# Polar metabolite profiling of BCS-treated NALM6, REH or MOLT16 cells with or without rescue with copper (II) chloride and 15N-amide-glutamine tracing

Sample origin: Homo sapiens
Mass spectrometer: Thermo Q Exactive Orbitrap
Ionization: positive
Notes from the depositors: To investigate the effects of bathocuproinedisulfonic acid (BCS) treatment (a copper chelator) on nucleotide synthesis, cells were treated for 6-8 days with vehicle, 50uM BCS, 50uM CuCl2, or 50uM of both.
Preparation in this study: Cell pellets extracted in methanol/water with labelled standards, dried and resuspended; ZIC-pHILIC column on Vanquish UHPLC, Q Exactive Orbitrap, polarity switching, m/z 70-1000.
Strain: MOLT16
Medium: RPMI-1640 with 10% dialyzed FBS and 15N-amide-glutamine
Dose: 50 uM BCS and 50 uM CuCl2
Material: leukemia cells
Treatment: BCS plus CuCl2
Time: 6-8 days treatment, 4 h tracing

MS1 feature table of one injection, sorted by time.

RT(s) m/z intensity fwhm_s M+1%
705 274.066 1.5e5 15 -
705 410.072 1.4e5 71 -
705 761.986 9.3e4 13 -
705 410.091 9.0e4 30 -
705 485.013 8.6e4 10 -
705 414.977 7.9e4 6 -
705 261.021 7.0e4 24 -
705 358.981 6.8e4 25 -
705 450.087 6.8e4 87 -
705 442.097 6.1e4 10 -
707 319.076 5.3e5 16 -
707 174.998 4.6e5 24 -
707 740.008 2.5e5 15 30
707 172.024 2.1e5 51 -
707 477.084 2.0e5 21 -
707 444.078 1.7e5 12 -
707 449.034 1.4e5 10 -
707 443.094 1.4e5 13 -
707 467.022 9.3e4 13 -
707 336.003 8.5e4 10 -
707 426.067 8.4e4 7 -
707 125.082 7.4e4 27 -
708 211.019 3.3e5 22 -
708 238.038 2.8e5 12 -
708 336.999 2.6e5 13 -
708 320.107 2.4e5 13 -
708 255.008 2.3e5 25 -
708 332.044 1.5e5 16 -
708 451.050 1.3e5 9 -
708 302.097 1.3e5 13 -
708 446.093 1.3e5 12 -
708 448.050 1.2e5 12 -
708 467.007 1.1e5 10 -
708 462.054 9.8e4 9 -
708 291.031 8.4e4 10 -
708 187.035 7.2e4 12 -
708 252.071 6.6e4 9 -
708 424.029 6.5e4 7 -
708 179.045 6.2e4 7 -
710 233.027 5.2e5 12 -
710 613.156 4.2e5 15 31
710 383.092 4.1e5 31 17
710 319.065 3.5e5 93 -
710 162.040 3.2e5 67 -
710 129.018 2.5e5 45 -
710 419.081 2.3e5 19 -
710 193.009 1.9e5 24 -
710 445.038 1.8e5 15 -
710 405.074 1.5e5 18 -
710 487.028 1.4e5 21 -
710 616.159 9.8e4 15 -
710 326.070 9.3e4 28 -
710 472.129 9.0e4 22 -
710 290.268 6.6e4 174 -
710 392.081 6.6e4 7 -
710 240.050 6.2e4 6 -
710 473.032 6.1e4 12 -
710 226.993 6.0e4 19 -
711 244.045 7.9e5 15 9
711 147.029 7.3e5 52 -
711 338.071 4.2e5 24 -
711 360.052 3.1e5 22 -
711 261.071 2.0e5 15 -
711 395.091 1.6e5 18 -
711 369.052 1.4e5 58 -
711 266.026 1.4e5 16 -
711 598.000 1.3e5 22 -
711 220.093 1.2e5 12 -
711 641.147 1.1e5 15 -
711 226.035 1.1e5 15 -
711 324.080 7.9e4 21 -
711 152.034 7.6e4 25 -
711 760.578 6.9e4 22 -
711 189.040 6.5e4 57 -
711 457.303 6.5e4 103 -
711 132.089 6.2e4 424 -
711 384.294 6.1e4 422 -
711 141.018 5.9e4 13 -
713 443.051 4.9e5 13 28
713 465.033 3.1e5 12 23
713 269.037 2.8e5 15 -
713 289.066 2.2e5 19 -
713 323.045 1.7e5 12 -
713 355.097 1.4e5 18 -
713 270.102 1.0e5 215 -
713 126.019 8.6e4 43 -
713 289.102 8.3e4 13 -
713 506.078 8.3e4 16 -
713 460.078 8.0e4 9 -
713 259.092 7.3e4 13 -
713 211.035 7.2e4 21 -
713 124.024 6.6e4 13 -
713 449.337 5.7e4 45 -
714 348.055 6.5e5 18 15
714 277.102 2.4e5 16 -
714 172.061 1.5e5 19 -
714 274.040 1.2e5 15 -
714 697.049 1.1e5 12 -
714 467.114 1.0e5 67 -
714 194.030 9.1e4 13 -
714 265.066 8.3e4 43 -
714 375.000 6.7e4 7 -
714 324.997 5.9e4 7 -
716 195.025 8.1e5 15 11
716 164.067 7.3e5 19 15
716 236.051 2.2e5 13 -
716 124.041 1.4e5 10 -
716 360.032 1.0e5 18 -
716 315.067 8.8e4 18 -
716 481.009 8.1e4 12 -
716 141.051 7.8e4 15 -
716 217.046 7.6e4 7 -
716 156.991 6.9e4 10 -
716 345.042 6.8e4 31 -
716 180.080 5.9e4 13 -
717 144.066 5.3e5 65 -
717 352.086 4.1e5 73 -
717 404.021 2.2e5 19 -
717 82.014 1.7e5 16 -
717 203.151 1.5e5 16 -
717 213.036 1.2e5 12 -
717 590.089 8.4e4 13 -
717 485.125 7.3e4 37 -
717 180.095 5.9e4 13 -
719 126.055 6.1e5 51 8
719 344.057 3.1e5 21 -
719 164.103 1.5e5 44 -
719 411.123 1.4e5 15 -
719 176.103 9.3e4 79 -
719 115.039 8.0e4 42 -
719 214.071 7.9e4 37 -
719 117.114 7.5e4 18 -
719 344.990 7.0e4 13 -
719 366.041 6.7e4 21 -
720 746.097 1.3e5 31 -
720 410.031 8.6e4 12 -
720 505.080 6.0e4 9 -
722 376.086 7.0e4 25 -
722 290.050 6.5e4 30 -
723 245.076 2.3e5 15 -
723 375.222 1.3e5 14 -
723 188.116 8.7e4 15 -
723 382.133 6.2e4 33 -
725 263.087 5.0e5 15 8
725 249.071 3.6e5 15 -
725 428.082 3.2e5 36 -
726 427.086 7.4e4 15 -
726 433.038 6.7e4 21 -
728 348.075 1.4e5 17 -
728 201.040 6.8e4 17 -
728 128.071 6.0e4 197 -
729 337.076 2.5e5 110 -
729 716.980 1.7e5 15 36
729 613.122 1.6e5 20 28
731 444.031 2.5e5 26 -
731 142.939 1.4e5 17 -
731 475.082 1.1e5 36 -
731 398.091 1.1e5 67 -
731 528.941 1.0e5 18 -
731 738.963 7.9e4 17 -
731 505.095 7.3e4 15 -
731 164.921 6.5e4 17 -
732 506.945 8.5e5 18 33
732 485.973 2.9e5 17 26
732 523.972 2.8e5 18 34
732 97.029 7.2e4 21 -
732 565.980 6.1e4 15 -
734 547.973 7.7e5 18 35
734 528.927 9.6e4 18 -
735 320.060 7.3e5 15 13
735 384.076 5.2e5 30 13
737 389.031 1.9e5 17 -
737 401.102 1.6e5 20 -
737 301.065 9.6e4 24 -
737 417.969 9.1e4 20 -
737 243.026 7.5e4 21 -
737 569.952 6.4e4 20 -
738 245.040 1.2e5 14 -
738 305.060 8.9e4 14 -
738 143.155 6.0e4 182 -
740 406.058 2.5e5 59 16
740 396.076 1.0e5 38 -
740 303.045 6.8e4 14 -
740 439.938 6.3e4 17 -
740 422.033 6.2e4 29 -
740 337.134 5.8e4 11 -
741 341.002 2.5e5 21 -
741 362.984 1.8e5 21 -
741 297.055 9.4e4 17 -
741 384.966 8.0e4 26 -
741 256.030 6.8e4 17 -
743 363.066 4.7e5 14 13
743 322.991 4.3e5 20 -
743 215.017 3.1e5 17 -
744 606.085 1.4e5 15 -
744 356.081 1.1e5 20 -
744 618.070 7.4e4 32 -
746 362.082 1.5e5 15 -
746 284.059 1.2e5 56 -
747 507.055 9.5e4 27 -
